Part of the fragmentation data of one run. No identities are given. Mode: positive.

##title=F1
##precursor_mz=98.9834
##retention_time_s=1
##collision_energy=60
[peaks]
98.9840/100 80.9734/2 62.9629/1

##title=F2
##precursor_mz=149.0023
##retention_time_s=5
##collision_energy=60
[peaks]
84.9596/100 97.0075/47 55.9345/36 78.9969/36
111.0232/34 56.9649/22 125.0024/20 102.9701/11
72.9371/11 90.9475/10

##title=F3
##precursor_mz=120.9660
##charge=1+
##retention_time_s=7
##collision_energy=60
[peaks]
84.9596/100 56.9649/25 102.9702/12 97.0075/9
111.0233/6 78.9969/5 88.9523/3 93.0697/3
88.9902/2 107.0009/2

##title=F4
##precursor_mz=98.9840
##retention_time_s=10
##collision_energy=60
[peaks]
98.9841/100 80.9735/4 62.9630/1

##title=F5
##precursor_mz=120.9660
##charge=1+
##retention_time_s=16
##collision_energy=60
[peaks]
84.9596/100 56.9649/24 102.9702/11 97.0076/8
111.0231/6 78.9969/4 88.9524/3 107.0006/2
88.9901/2 70.9418/2

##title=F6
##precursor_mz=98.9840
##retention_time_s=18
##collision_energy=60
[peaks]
98.9841/100 80.9735/4 62.9630/1

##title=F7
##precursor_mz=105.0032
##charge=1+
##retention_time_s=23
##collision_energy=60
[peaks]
105.0029/100 86.9924/94 68.9819/31

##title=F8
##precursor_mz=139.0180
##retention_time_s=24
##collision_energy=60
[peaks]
88.9900/100 107.0005/93 121.0161/47 84.9595/42
70.9795/40 125.0110/10 56.9647/8 103.0056/6
93.0213/5 102.9699/5

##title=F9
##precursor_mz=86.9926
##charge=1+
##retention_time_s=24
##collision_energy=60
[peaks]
86.9926/100 68.9821/61 67.2205/1

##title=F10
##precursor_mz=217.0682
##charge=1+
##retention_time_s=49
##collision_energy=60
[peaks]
217.0683/100 128.0134/3 170.9151/2 143.9305/2

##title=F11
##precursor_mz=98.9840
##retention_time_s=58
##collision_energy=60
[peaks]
98.9841/100 80.9735/3 62.9630/1

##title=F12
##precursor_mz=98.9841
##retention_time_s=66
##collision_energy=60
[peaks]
98.9841/100 80.9735/3 62.9630/1

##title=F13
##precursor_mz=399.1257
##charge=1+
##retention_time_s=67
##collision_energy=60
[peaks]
399.1258/100 136.0620/11 128.5145/7 210.5811/7
91.4492/6 98.9873/6 57.7494/6 134.3812/6
152.3356/6 114.4473/6

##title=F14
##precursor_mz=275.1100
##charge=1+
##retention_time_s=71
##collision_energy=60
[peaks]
275.1100/100 246.9123/6 107.0604/3 61.9669/3
97.0283/3 52.0347/2

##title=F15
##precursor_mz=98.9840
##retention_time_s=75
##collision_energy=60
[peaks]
98.9841/100 80.9735/4 62.9630/1

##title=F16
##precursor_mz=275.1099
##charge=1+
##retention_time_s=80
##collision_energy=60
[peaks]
275.1099/100 55.9983/2 242.3032/2

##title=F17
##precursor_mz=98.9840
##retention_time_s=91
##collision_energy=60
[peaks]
98.9841/100 80.9735/4 62.9630/1

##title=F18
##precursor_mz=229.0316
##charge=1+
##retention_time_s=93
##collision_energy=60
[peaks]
229.0316/100 55.9346/79 171.9219/68 205.9281/29
170.9135/26 176.0963/24 147.1410/22 67.0541/21
166.1222/21

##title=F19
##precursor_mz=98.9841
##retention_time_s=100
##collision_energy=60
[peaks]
98.9841/100 80.9735/4 62.9630/1

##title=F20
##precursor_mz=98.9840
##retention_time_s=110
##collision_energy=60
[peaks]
98.9841/100 80.9735/3 62.9629/1

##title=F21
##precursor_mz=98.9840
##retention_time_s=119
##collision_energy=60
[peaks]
98.9841/100 80.9735/3 62.9629/1

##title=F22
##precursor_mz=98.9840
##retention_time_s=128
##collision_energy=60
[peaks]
98.9841/100 80.9735/4 62.9629/1

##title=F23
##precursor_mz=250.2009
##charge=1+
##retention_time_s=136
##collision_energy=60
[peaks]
91.4473/100 55.9346/70 107.0851/63 131.2881/62
92.8859/62 62.5499/57 55.2700/53 53.1869/50
51.2607/47

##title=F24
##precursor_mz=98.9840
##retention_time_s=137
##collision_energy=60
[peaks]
98.9841/100 80.9735/4 62.9629/1

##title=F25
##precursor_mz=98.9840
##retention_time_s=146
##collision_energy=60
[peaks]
98.9841/100 80.9735/4 62.9630/1

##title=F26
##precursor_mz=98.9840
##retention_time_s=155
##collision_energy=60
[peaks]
98.9841/100 80.9735/3 62.9630/1

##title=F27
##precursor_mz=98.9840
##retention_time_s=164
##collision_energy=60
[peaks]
98.9841/100 80.9735/3 62.9629/1

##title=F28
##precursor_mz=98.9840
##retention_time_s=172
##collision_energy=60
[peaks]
98.9841/100 80.9735/3 62.9630/1

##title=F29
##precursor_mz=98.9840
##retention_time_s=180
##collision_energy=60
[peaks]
98.9841/100 80.9735/3 62.9630/1

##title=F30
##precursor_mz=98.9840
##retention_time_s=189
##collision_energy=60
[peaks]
98.9841/100 80.9735/3 62.9630/1

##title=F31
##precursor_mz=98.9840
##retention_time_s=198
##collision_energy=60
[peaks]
98.9841/100 80.9735/3 62.9629/1

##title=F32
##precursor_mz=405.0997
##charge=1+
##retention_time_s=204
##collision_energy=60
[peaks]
405.0977/100 329.0841/59 347.0959/7 350.4303/5
330.0877/4 276.1000/4 352.0518/4 85.0287/4
287.0753/4 185.9278/4

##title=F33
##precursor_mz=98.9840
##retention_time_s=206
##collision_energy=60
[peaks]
98.9841/100 80.9735/3 62.9630/1

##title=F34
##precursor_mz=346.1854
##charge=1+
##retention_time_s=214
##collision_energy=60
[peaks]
124.0756/100 298.2093/65 99.0183/58 75.8989/54
79.0126/43

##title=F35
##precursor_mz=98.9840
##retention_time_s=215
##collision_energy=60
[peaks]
98.9841/100 80.9734/3 62.9630/1

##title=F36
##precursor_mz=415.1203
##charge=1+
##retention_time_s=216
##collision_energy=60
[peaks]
415.1206/100 91.4460/3 103.7789/1 91.4522/1
268.0991/1 114.8667/1

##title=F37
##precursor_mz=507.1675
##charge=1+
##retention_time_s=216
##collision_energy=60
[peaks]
507.1680/100 447.1454/3 391.1189/2 395.7144/1
184.0938/1 180.7778/1 181.1617/1 215.9320/1

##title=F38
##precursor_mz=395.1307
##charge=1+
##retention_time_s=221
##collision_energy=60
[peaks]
395.1324/100 81.0334/21 127.0387/19 117.0547/19
213.9702/18 85.0286/13

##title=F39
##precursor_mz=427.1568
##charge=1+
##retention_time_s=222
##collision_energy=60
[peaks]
397.1830/100 203.0524/15 337.0539/11 113.0212/6
265.1057/6 355.0645/6 398.1855/6 69.0699/4
91.0544/4 153.0182/4

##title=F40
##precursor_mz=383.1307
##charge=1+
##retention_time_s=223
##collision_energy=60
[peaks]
383.1314/100 145.9254/5 313.8439/4 149.9718/4
171.8094/4 69.0336/4 98.0677/4 84.0804/4
69.9706/3

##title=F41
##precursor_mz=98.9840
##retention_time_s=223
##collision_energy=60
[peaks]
98.9841/100 80.9735/3 62.9630/1

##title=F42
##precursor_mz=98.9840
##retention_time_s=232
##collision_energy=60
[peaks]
98.9841/100 80.9735/3 62.9629/1 81.0698/1

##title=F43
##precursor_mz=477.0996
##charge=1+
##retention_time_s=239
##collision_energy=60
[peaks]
477.0999/100 162.0287/8 337.0535/6 53.0111/4
53.0087/3 428.4033/2 166.1877/2 153.8881/1

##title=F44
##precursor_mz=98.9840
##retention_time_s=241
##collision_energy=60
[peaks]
98.9841/100 80.9735/3 62.9630/1 81.0698/1

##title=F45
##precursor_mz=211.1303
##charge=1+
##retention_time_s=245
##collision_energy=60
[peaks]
211.1300/100 91.0542/27 95.0491/21 151.0756/20
79.0540/18 167.0704/16 123.0439/16 119.0490/15
107.0490/14 67.0543/13

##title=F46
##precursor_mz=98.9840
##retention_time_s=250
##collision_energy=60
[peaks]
98.9841/100 80.9735/3 81.0698/1 62.9630/1

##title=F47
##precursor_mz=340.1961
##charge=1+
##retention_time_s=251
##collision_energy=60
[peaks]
91.0542/100 147.0443/98 123.0440/48 148.0480/44
114.0918/40 111.0758/39 304.3527/38 67.0545/38
263.1264/36 116.9516/35

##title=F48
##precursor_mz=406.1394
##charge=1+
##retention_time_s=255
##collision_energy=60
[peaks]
406.1395/100 121.0281/8 346.1207/6 244.0585/5
276.8949/4 329.2238/3 139.0388/3 111.9435/3
89.9324/3

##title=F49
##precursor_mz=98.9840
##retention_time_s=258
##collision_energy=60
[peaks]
98.9841/100 80.9735/3 81.0698/1 62.9630/1

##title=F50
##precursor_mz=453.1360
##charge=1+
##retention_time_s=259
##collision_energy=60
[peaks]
453.1364/100 139.0387/1 94.0652/1 123.0435/1

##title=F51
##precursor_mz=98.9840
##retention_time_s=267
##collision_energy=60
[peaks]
98.9841/100 80.9735/3 62.9629/1 81.0698/1

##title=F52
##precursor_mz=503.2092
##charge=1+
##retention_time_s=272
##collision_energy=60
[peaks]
503.2081/100 473.1985/6 331.1607/5 91.8957/5
402.9720/5 283.2897/4 55.9121/3

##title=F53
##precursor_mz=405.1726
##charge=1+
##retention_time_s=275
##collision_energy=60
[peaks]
405.1749/100 345.1165/4 167.0711/2 105.0699/2
131.0497/2 305.0063/2 85.0284/2 295.3135/2
123.0437/2 125.0605/2

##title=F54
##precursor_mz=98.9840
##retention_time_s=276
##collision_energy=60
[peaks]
98.9841/100 80.9735/3 62.9630/1 81.0698/1

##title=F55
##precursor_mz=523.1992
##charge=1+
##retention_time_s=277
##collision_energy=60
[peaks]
523.1997/100 463.1776/4 393.1368/3 351.1247/1
464.1827/1

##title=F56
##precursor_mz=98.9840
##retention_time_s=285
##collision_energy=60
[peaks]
98.9841/100 80.9734/3 62.9630/1 81.0699/1

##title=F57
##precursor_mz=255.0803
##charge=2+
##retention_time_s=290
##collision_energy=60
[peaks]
255.0807/100 98.9753/64 56.9649/52 112.9909/51
131.0014/40 190.0493/23 178.0497/21 169.0439/20
116.9858/19 69.0336/18

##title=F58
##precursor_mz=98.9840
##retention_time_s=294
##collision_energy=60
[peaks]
98.9841/100 80.9735/2 62.9630/1

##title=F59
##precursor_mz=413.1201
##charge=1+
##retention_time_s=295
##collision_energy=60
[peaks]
413.1230/100 117.0541/7 386.1368/7 85.0285/7
185.0412/6 249.9227/6 179.8863/5

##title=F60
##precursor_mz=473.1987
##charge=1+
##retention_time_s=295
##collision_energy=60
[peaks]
473.1989/100 98.9751/1 91.0544/1 97.0283/1
339.8520/1 139.0385/1 325.8614/1

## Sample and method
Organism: Quercus ilex
Acquired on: Thermo Q Exactive Orbitrap
Time: day 12
Material: leaf
Method: positive mode
Treatment: control (watered, not inoculated)
This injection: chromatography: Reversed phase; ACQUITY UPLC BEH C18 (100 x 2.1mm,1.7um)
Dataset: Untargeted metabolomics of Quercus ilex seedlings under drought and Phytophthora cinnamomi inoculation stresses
